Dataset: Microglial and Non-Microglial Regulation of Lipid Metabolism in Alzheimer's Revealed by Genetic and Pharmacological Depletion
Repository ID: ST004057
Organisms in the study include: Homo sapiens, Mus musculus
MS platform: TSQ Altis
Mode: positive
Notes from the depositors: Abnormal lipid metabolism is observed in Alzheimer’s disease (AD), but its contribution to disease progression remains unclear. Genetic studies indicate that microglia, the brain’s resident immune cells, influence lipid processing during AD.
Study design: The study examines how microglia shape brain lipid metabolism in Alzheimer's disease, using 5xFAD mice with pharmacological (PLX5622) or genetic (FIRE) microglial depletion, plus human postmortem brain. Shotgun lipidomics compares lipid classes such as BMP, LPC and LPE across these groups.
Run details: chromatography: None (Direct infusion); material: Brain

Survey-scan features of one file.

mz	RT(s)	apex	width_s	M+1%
892.2	368	5.4e5	18	-
685.0	368	4.2e5	9	-
723.9	368	4.1e5	7	-
667.5	369	5.3e5	6	-
730.0	369	5.0e5	20	-
897.3	369	4.4e5	4	-
883.5	370	6.0e5	40	-
699.2	370	4.9e5	10	-
655.1	370	4.2e5	10	-
979.2	371	9.8e5	4	40
884.9	371	5.2e5	42	-
748.1	371	5.1e5	37	-
893.7	371	4.2e5	22	-
975.6	371	4.0e5	5	-
857.5	372	4.8e5	24	-
729.2	372	4.3e5	20	-
946.0	372	4.3e5	10	-
751.7	372	5.4e5	6	-
843.6	372	5.1e5	40	-
690.9	372	4.9e5	17	-
653.3	373	6.2e5	30	-
945.3	373	5.0e5	19	-
902.6	373	4.7e5	10	-
727.8	373	4.4e5	7	-
915.6	373	4.2e5	26	-
937.3	373	4.1e5	24	-
900.2	373	3.9e5	9	-
929.6	374	6.9e5	31	-
876.5	374	6.1e5	31	-
880.4	374	5.2e5	48	-
891.5	374	5.2e5	35	-
960.1	374	4.3e5	21	-
721.0	374	4.0e5	14	-
997.8	374	3.8e5	6	-
600.4	375	1.3e6	6	-
734.2	375	6.9e5	6	-
953.7	375	4.5e5	19	-
968.2	375	4.0e5	14	-
967.2	375	4.0e5	20	-
613.0	376	5.1e5	22	-
